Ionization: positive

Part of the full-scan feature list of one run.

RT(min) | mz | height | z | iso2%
16.08 | 660.650 | 1.2e2 | - | -
16.09 | 578.573 | 2.2e2 | - | -
16.09 | 540.548 | 1.4e2 | - | -
16.10 | 604.587 | 1.9e2 | - | -
16.11 | 552.555 | 2.1e2 | - | -
16.11 | 634.635 | 1.6e2 | - | -
16.12 | 596.606 | 1.3e2 | - | -
16.12 | 560.520 | 1.1e2 | - | -
16.13 | 564.552 | 2.0e2 | - | -
16.13 | 568.582 | 1.9e2 | - | -
16.14 | 632.624 | 1.5e2 | - | -
16.15 | 590.564 | 1.7e2 | - | -
16.16 | 579.568 | 1.2e2 | - | -
16.17 | 336.330 | 5.2e2 | 1 | -
16.17 | 624.633 | 1.2e2 | - | -
16.17 | 522.505 | 1.1e2 | - | -
16.18 | 596.616 | 1.5e2 | - | -
16.18 | 588.565 | 1.2e2 | - | -
16.18 | 524.527 | 1.4e2 | - | -
16.18 | 610.630 | 1.4e2 | - | -
16.18 | 660.654 | 1.3e2 | - | -
16.19 | 633.620 | 1.0e2 | - | -
16.20 | 564.555 | 1.9e2 | 1 | -
16.20 | 620.625 | 1.8e2 | - | -
16.20 | 534.509 | 1.1e2 | - | -
16.22 | 594.600 | 2.1e2 | - | -
16.23 | 576.559 | 1.6e2 | - | -
16.24 | 620.611 | 2.0e2 | - | -
16.24 | 664.670 | 1.1e2 | - | -
16.24 | 595.600 | 1.1e2 | - | -
16.25 | 554.565 | 1.3e2 | - | -
16.25 | 630.596 | 1.2e2 | - | -
16.26 | 580.580 | 2.3e2 | - | -
16.28 | 536.520 | 1.4e2 | - | -
16.28 | 644.621 | 1.3e2 | - | -
16.28 | 593.588 | 1.1e2 | - | -
16.29 | 566.566 | 2.1e2 | - | -
16.29 | 568.574 | 1.5e2 | 1 | -
16.29 | 650.666 | 1.4e2 | - | -
16.29 | 144.987 | 1.1e2 | - | -
16.30 | 582.595 | 1.7e2 | - | -
16.30 | 618.596 | 1.7e2 | - | -
16.30 | 634.618 | 1.6e2 | - | -
16.30 | 636.647 | 1.6e2 | - | -
16.30 | 644.610 | 1.2e2 | - | -
16.30 | 595.585 | 1.1e2 | - | -
16.31 | 606.602 | 2.2e2 | - | -
16.31 | 596.612 | 1.5e2 | - | -
16.32 | 636.640 | 1.4e2 | - | -
16.33 | 630.604 | 1.3e2 | - | -
16.33 | 602.574 | 1.2e2 | - | -
16.35 | 648.653 | 1.5e2 | - | -
16.36 | 622.630 | 1.7e2 | - | -
16.36 | 624.644 | 1.2e2 | - | -
16.37 | 566.575 | 2.0e2 | - | -
16.37 | 604.582 | 1.7e2 | - | -
16.37 | 574.542 | 1.2e2 | - | -
16.38 | 646.638 | 1.3e2 | - | -
16.39 | 552.554 | 1.7e2 | - | -
16.39 | 593.585 | 1.2e2 | - | -
16.40 | 648.639 | 1.4e2 | - | -
16.40 | 662.659 | 1.3e2 | - | -
16.40 | 616.581 | 1.3e2 | - | -
16.41 | 548.519 | 1.2e2 | - | -
16.43 | 580.589 | 2.1e2 | - | -
16.43 | 620.611 | 1.8e2 | - | -
16.43 | 536.525 | 1.5e2 | - | -
16.43 | 550.535 | 1.4e2 | - | -
16.44 | 638.649 | 1.2e2 | - | -
16.45 | 622.626 | 1.9e2 | - | -
16.45 | 582.600 | 1.8e2 | - | -
16.45 | 634.621 | 1.8e2 | - | -
16.46 | 636.639 | 1.5e2 | - | -
16.49 | 540.547 | 1.2e2 | - | -
16.50 | 550.542 | 1.4e2 | - | -
16.51 | 610.611 | 1.3e2 | - | -
16.51 | 590.573 | 1.7e2 | - | -
16.51 | 226.958 | 1.7e2 | - | -
16.52 | 101.073 | 2.9e2 | - | -
16.52 | 540.553 | 1.1e2 | - | -
16.52 | 676.673 | 1.1e2 | - | -
16.52 | 581.579 | 1.1e2 | - | -
16.53 | 566.561 | 2.0e2 | 1 | -
16.53 | 526.528 | 1.2e2 | - | -
16.53 | 579.567 | 1.1e2 | - | -
16.54 | 634.633 | 1.5e2 | - | -
16.55 | 616.586 | 1.3e2 | - | -
16.55 | 630.590 | 1.2e2 | - | -
16.55 | 644.617 | 1.2e2 | - | -
16.56 | 536.522 | 1.2e2 | - | -
16.56 | 602.576 | 1.1e2 | - | -
16.57 | 608.616 | 1.9e2 | - | -
16.57 | 582.587 | 1.5e2 | - | -
16.58 | 552.551 | 1.5e2 | - | -
16.58 | 648.647 | 1.4e2 | - | -
16.58 | 538.532 | 1.4e2 | - | -
16.58 | 664.674 | 1.2e2 | - | -
16.58 | 616.576 | 1.1e2 | - | -
16.60 | 646.635 | 1.4e2 | - | -
16.62 | 226.956 | 1.8e2 | - | -
16.62 | 554.571 | 1.3e2 | - | -
16.62 | 578.570 | 1.7e2 | - | -
16.62 | 568.575 | 1.4e2 | - | -
16.62 | 593.573 | 1.1e2 | - | -
16.62 | 548.529 | 1.1e2 | - | -
16.63 | 566.571 | 1.8e2 | - | -
16.65 | 552.557 | 1.5e2 | - | -
16.65 | 660.646 | 1.1e2 | - | -
16.66 | 413.267 | 1.9e3 | - | -
16.66 | 414.276 | 5.6e2 | - | -
16.66 | 391.290 | 4.4e2 | - | -
16.66 | 622.637 | 1.6e2 | - | -
16.67 | 608.612 | 1.9e2 | - | -
16.67 | 636.647 | 1.4e2 | - | -
16.67 | 538.536 | 1.3e2 | - | -
16.68 | 393.301 | 5.0e2 | - | -
16.68 | 646.614 | 1.0e2 | - | -
16.69 | 550.527 | 1.3e2 | - | -
16.69 | 562.540 | 1.2e2 | - | -
16.69 | 674.668 | 1.1e2 | - | -
16.72 | 580.579 | 1.8e2 | - | -
16.72 | 676.678 | 1.3e2 | - | -
16.73 | 619.593 | 1.0e2 | - | -
16.73 | 622.628 | 1.6e2 | - | -
16.74 | 582.591 | 1.4e2 | - | -
16.75 | 660.639 | 1.1e2 | - | -
16.76 | 578.563 | 1.8e2 | - | -
16.76 | 548.526 | 1.1e2 | - | -
16.77 | 226.958 | 2.0e2 | - | -
16.77 | 634.632 | 1.8e2 | - | -
16.77 | 554.567 | 1.5e2 | - | -
16.77 | 576.553 | 1.5e2 | - | -
16.77 | 430.919 | 1.2e2 | - | -
16.78 | 620.615 | 1.7e2 | - | -
16.78 | 596.619 | 1.5e2 | - | -
16.78 | 536.523 | 1.2e2 | - | -
16.80 | 606.601 | 2.1e2 | - | -
16.80 | 610.619 | 1.5e2 | - | -
16.81 | 564.562 | 1.7e2 | - | -
16.81 | 552.552 | 1.6e2 | - | -
16.82 | 541.126 | 1.8e2 | - | -
16.83 | 538.536 | 1.5e2 | - | -
16.83 | 536.503 | 1.0e2 | - | -
16.84 | 592.589 | 1.9e2 | - | -
16.84 | 674.651 | 1.1e2 | - | -
16.84 | 580.580 | 2.0e2 | - | -
16.84 | 619.593 | 1.0e2 | - | -
16.85 | 634.631 | 1.7e2 | - | -
16.85 | 630.600 | 1.2e2 | - | -
16.85 | 662.662 | 1.2e2 | - | -
16.85 | 581.573 | 1.2e2 | - | -
16.86 | 594.600 | 2.2e2 | - | -
16.86 | 582.600 | 1.6e2 | - | -
16.88 | 393.302 | 3.6e2 | 1 | -
16.88 | 648.651 | 1.4e2 | - | -
16.88 | 548.508 | 1.1e2 | - | -
16.89 | 618.600 | 1.7e2 | - | -
16.89 | 430.920 | 1.2e2 | - | -
16.89 | 676.681 | 1.2e2 | - | -
16.90 | 566.565 | 1.9e2 | - | -
16.90 | 562.539 | 1.4e2 | - | -
16.90 | 536.524 | 1.4e2 | - | -
16.90 | 644.619 | 1.3e2 | - | -
16.90 | 674.659 | 1.2e2 | - | -
16.91 | 608.620 | 1.9e2 | - | -
16.91 | 578.564 | 1.7e2 | - | -
16.92 | 596.595 | 1.5e2 | - | -
16.92 | 158.969 | 1.1e2 | - | -
16.93 | 593.581 | 1.3e2 | - | -
16.93 | 614.568 | 1.1e2 | - | -
16.94 | 620.611 | 1.8e2 | - | -
16.94 | 604.580 | 1.7e2 | - | -
16.94 | 564.555 | 1.7e2 | - | -
16.94 | 524.523 | 1.3e2 | - | -
16.94 | 660.626 | 1.1e2 | - | -
16.95 | 646.630 | 1.3e2 | - | -
16.95 | 592.591 | 1.7e2 | - | -
16.97 | 662.660 | 1.2e2 | - | -
16.98 | 339.335 | 2.6e3 | - | -
16.98 | 340.361 | 3.9e2 | - | -
16.98 | 251.187 | 1.5e2 | - | -
16.99 | 338.299 | 3.5e3 | - | -
16.99 | 675.685 | 1.4e3 | 1 | -
16.99 | 338.882 | 7.8e2 | - | -
16.99 | 250.178 | 7.7e2 | - | -
16.99 | 338.783 | 3.2e2 | - | -
16.99 | 228.201 | 3.0e2 | - | -
16.99 | 266.176 | 2.5e2 | - | -
16.99 | 406.334 | 2.4e2 | 1 | -
16.99 | 321.318 | 2.3e2 | - | -
16.99 | 697.666 | 2.0e2 | - | -
16.99 | 338.620 | 1.4e2 | - | -
17.00 | 312.328 | 2.7e2 | - | -
17.00 | 360.334 | 1.7e2 | - | -
17.00 | 536.513 | 1.1e2 | - | -
17.01 | 312.332 | 2.3e2 | - | -
17.03 | 581.578 | 1.3e2 | - | -
17.05 | 959.583 | 5.5e2 | 1 | 20
17.05 | 550.541 | 1.7e2 | - | -
17.06 | 552.557 | 1.8e2 | - | -
17.06 | 430.921 | 1.6e2 | - | -
17.06 | 588.551 | 1.3e2 | - | -
17.06 | 603.552 | 1.1e2 | - | -
17.06 | 634.635 | 2.1e2 | - | -
17.06 | 610.622 | 1.7e2 | - | -
17.06 | 554.569 | 1.5e2 | - | -
17.06 | 574.543 | 1.4e2 | - | -
17.06 | 591.566 | 1.4e2 | - | -
17.07 | 620.619 | 2.5e2 | - | -
17.07 | 590.567 | 2.1e2 | - | -
17.07 | 562.540 | 1.8e2 | - | -
17.07 | 658.628 | 1.4e2 | - | -
17.07 | 644.621 | 1.4e2 | - | -
17.07 | 510.503 | 1.2e2 | - | -
17.07 | 600.549 | 1.2e2 | - | -
17.07 | 551.533 | 1.1e2 | - | -
17.07 | 611.607 | 1.1e2 | - | -
17.08 | 622.626 | 2.2e2 | - | -
17.08 | 660.641 | 1.6e2 | - | -
17.08 | 609.622 | 1.3e2 | - | -
17.08 | 560.526 | 1.3e2 | - | -
17.09 | 620.611 | 2.3e2 | - | -
17.09 | 638.649 | 1.6e2 | - | -
17.09 | 649.643 | 1.3e2 | - | -
17.09 | 639.639 | 1.2e2 | - | -
17.10 | 592.584 | 2.4e2 | - | -
17.10 | 688.667 | 1.2e2 | - | -
17.10 | 565.546 | 1.2e2 | - | -
17.10 | 265.969 | 1.0e2 | - | -
17.11 | 662.667 | 1.7e2 | - | -
17.11 | 524.524 | 1.5e2 | - | -
17.11 | 550.534 | 1.7e2 | - | -
17.11 | 607.590 | 1.5e2 | - | -
17.12 | 663.473 | 3.1e2 | - | -
17.12 | 630.596 | 1.7e2 | - | -
17.12 | 677.671 | 1.1e2 | - | -
17.13 | 694.514 | 4.6e2 | - | -
17.13 | 708.523 | 3.5e2 | - | -
17.13 | 765.551 | 2.3e2 | - | -
17.13 | 743.508 | 2.3e2 | - | -
17.13 | 695.509 | 2.2e2 | - | -
17.13 | 632.618 | 2.1e2 | - | -
17.13 | 687.454 | 2.1e2 | - | -
17.13 | 674.662 | 1.5e2 | - | -
17.13 | 617.581 | 1.3e2 | - | -
17.13 | 664.458 | 1.2e2 | - | -
17.14 | 685.446 | 2.0e3 | - | -
17.14 | 763.531 | 5.9e2 | - | -
17.14 | 750.535 | 3.3e2 | - | -
17.14 | 552.554 | 2.0e2 | - | -
17.14 | 582.591 | 2.0e2 | - | -
17.15 | 606.599 | 2.6e2 | - | -
17.15 | 522.513 | 1.4e2 | - | -
17.15 | 623.624 | 1.4e2 | - | -
17.15 | 362.934 | 1.2e2 | - | -
17.16 | 566.573 | 2.2e2 | 1 | -
17.16 | 624.635 | 1.8e2 | - | -
17.16 | 644.614 | 1.6e2 | - | -
17.16 | 672.645 | 1.3e2 | - | -
17.16 | 591.578 | 1.2e2 | - | -
17.17 | 538.535 | 1.7e2 | - | -
17.17 | 621.615 | 1.5e2 | - | -
17.17 | 614.571 | 1.3e2 | - | -
17.18 | 604.588 | 2.2e2 | - | -
17.18 | 650.652 | 2.1e2 | - | -
17.18 | 644.599 | 1.4e2 | - | -
17.19 | 622.619 | 2.1e2 | - | -
17.19 | 554.560 | 1.9e2 | - | -
17.19 | 642.600 | 1.2e2 | - | -
17.19 | 553.556 | 1.1e2 | - | -
17.21 | 602.567 | 1.6e2 | - | -
17.22 | 594.598 | 2.8e2 | 1 | -
17.22 | 606.600 | 2.6e2 | - | -
17.22 | 636.647 | 2.3e2 | - | -
17.22 | 660.646 | 1.8e2 | - | -
17.22 | 580.582 | 2.5e2 | - | -
17.22 | 550.543 | 2.3e2 | - | -
17.22 | 618.595 | 2.2e2 | - | -
17.22 | 648.647 | 2.2e2 | - | -
17.22 | 552.547 | 2.0e2 | - | -
17.22 | 959.587 | 1.2e2 | - | -
17.23 | 582.599 | 2.1e2 | - | -
17.23 | 610.619 | 1.7e2 | - | -
17.23 | 548.518 | 1.6e2 | - | -
17.23 | 560.524 | 1.2e2 | - | -
17.23 | 522.505 | 1.2e2 | - | -
17.23 | 637.638 | 1.1e2 | - | -
17.23 | 265.971 | 1.1e2 | - | -
17.23 | 614.557 | 1.1e2 | - | -
17.24 | 574.539 | 1.6e2 | - | -
17.24 | 510.517 | 1.0e2 | - | -
17.25 | 622.629 | 2.6e2 | - | -
17.25 | 564.555 | 2.3e2 | - | -
17.26 | 540.550 | 1.5e2 | - | -
17.26 | 688.678 | 1.3e2 | - | -
17.27 | 634.633 | 2.5e2 | - | -
17.27 | 607.602 | 1.6e2 | - | -
17.27 | 593.570 | 1.5e2 | - | -
17.28 | 608.615 | 2.7e2 | 1 | -
17.28 | 604.589 | 2.3e2 | - | -
17.28 | 568.581 | 1.9e2 | - | -
17.28 | 562.537 | 1.9e2 | - | -
17.28 | 591.570 | 1.3e2 | - | -
17.29 | 606.602 | 2.6e2 | - | -
17.29 | 646.631 | 2.0e2 | - | -
17.29 | 590.562 | 2.0e2 | - | -
17.29 | 399.316 | 1.5e2 | - | -
17.29 | 678.690 | 1.5e2 | - | -
17.29 | 605.583 | 1.4e2 | - | -
17.30 | 421.336 | 3.0e2 | - | -
17.30 | 550.534 | 1.8e2 | - | -
17.30 | 672.638 | 1.2e2 | - | -
17.30 | 560.518 | 1.2e2 | - | -
17.31 | 592.579 | 2.6e2 | - | -
17.31 | 522.517 | 1.3e2 | - | -
17.31 | 617.587 | 1.1e2 | - | -
17.32 | 664.674 | 1.8e2 | - | -
17.32 | 649.657 | 1.2e2 | - | -
17.32 | 656.608 | 1.1e2 | - | -
17.33 | 430.920 | 2.2e2 | - | -
17.33 | 596.613 | 2.2e2 | - | -
17.33 | 566.897 | 1.5e2 | - | -
17.33 | 443.342 | 1.2e2 | - | -
17.34 | 593.580 | 1.5e2 | - | -
17.34 | 524.522 | 1.4e2 | - | -
17.35 | 648.646 | 2.1e2 | - | -
17.35 | 770.845 | 1.4e2 | - | -
17.35 | 628.593 | 1.2e2 | - | -
17.36 | 620.614 | 2.9e2 | - | -
17.36 | 610.623 | 2.4e2 | - | -
17.36 | 621.607 | 1.4e2 | - | -
17.37 | 609.605 | 1.4e2 | - | -
17.37 | 534.508 | 1.2e2 | - | -
17.38 | 226.956 | 3.1e2 | - | -
17.38 | 688.676 | 1.5e2 | - | -
17.39 | 566.567 | 2.3e2 | 3 | -
17.39 | 634.631 | 2.3e2 | - | -
17.39 | 158.970 | 1.5e2 | - | -
17.39 | 640.615 | 1.3e2 | - | -
17.39 | 649.638 | 1.2e2 | - | -
17.39 | 583.596 | 1.1e2 | - | -
17.39 | 578.569 | 2.5e2 | - | -
17.39 | 550.545 | 2.0e2 | - | -
17.39 | 664.660 | 1.7e2 | - | -
17.39 | 498.912 | 1.5e2 | - | -
17.39 | 690.682 | 1.4e2 | - | -
17.39 | 362.932 | 1.2e2 | - | -
17.40 | 590.567 | 2.1e2 | - | -
17.40 | 630.600 | 1.8e2 | - | -
17.40 | 644.602 | 1.5e2 | - | -
17.40 | 676.672 | 1.5e2 | - | -
17.40 | 540.555 | 1.5e2 | - | -
17.40 | 609.614 | 1.3e2 | - | -
17.40 | 706.714 | 1.1e2 | - | -
17.41 | 596.604 | 2.3e2 | - | -
17.41 | 538.537 | 1.9e2 | - | -
17.41 | 646.625 | 1.9e2 | - | -
17.41 | 421.333 | 1.3e2 | - | -
17.41 | 510.499 | 1.2e2 | - | -
17.42 | 632.615 | 2.2e2 | - | -
17.42 | 552.550 | 2.1e2 | - | -
17.42 | 576.553 | 2.0e2 | - | -
17.42 | 650.657 | 1.9e2 | 1 | -
17.42 | 658.629 | 1.4e2 | - | -
17.42 | 603.562 | 1.2e2 | - | -
17.42 | 654.623 | 1.0e2 | - | -
17.43 | 622.618 | 2.3e2 | - | -
17.43 | 524.526 | 1.4e2 | - | -
17.43 | 560.520 | 1.3e2 | - | -
17.44 | 771.469 | 4.9e2 | 1 | -
17.44 | 604.567 | 2.2e2 | - | -
17.44 | 550.538 | 1.8e2 | - | -
17.44 | 574.539 | 1.5e2 | - | -
17.44 | 635.623 | 1.1e2 | - | -
17.44 | 797.530 | 7.1e3 | 1 | -
17.44 | 865.516 | 6.9e2 | 1 | -
17.44 | 691.415 | 3.6e2 | - | -
17.44 | 1001.498 | 1.4e2 | - | -
17.44 | 522.506 | 1.3e2 | - | -
17.44 | 589.546 | 1.1e2 | - | -
17.44 | 645.613 | 1.0e2 | - | -
17.45 | 508.486 | 1.1e2 | - | -
17.46 | 592.588 | 2.5e2 | - | -
17.46 | 581.576 | 1.3e2 | - | -
17.47 | 606.598 | 2.7e2 | - | -
17.47 | 568.574 | 1.8e2 | - | -
17.47 | 524.513 | 1.4e2 | - | -
17.48 | 536.524 | 1.6e2 | - | -
17.49 | 554.557 | 1.8e2 | - | -
17.49 | 616.588 | 1.8e2 | - | -
17.50 | 226.959 | 2.9e2 | - | -
17.50 | 552.559 | 2.0e2 | - | -
17.50 | 601.524 | 1.3e2 | - | -
17.50 | 636.640 | 2.3e2 | - | -
17.50 | 538.543 | 1.7e2 | - | -
17.50 | 588.554 | 1.5e2 | - | -
17.50 | 686.661 | 1.2e2 | - | -
17.51 | 590.568 | 2.1e2 | - | -
17.51 | 265.966 | 1.2e2 | - | -
17.52 | 522.503 | 1.3e2 | - | -
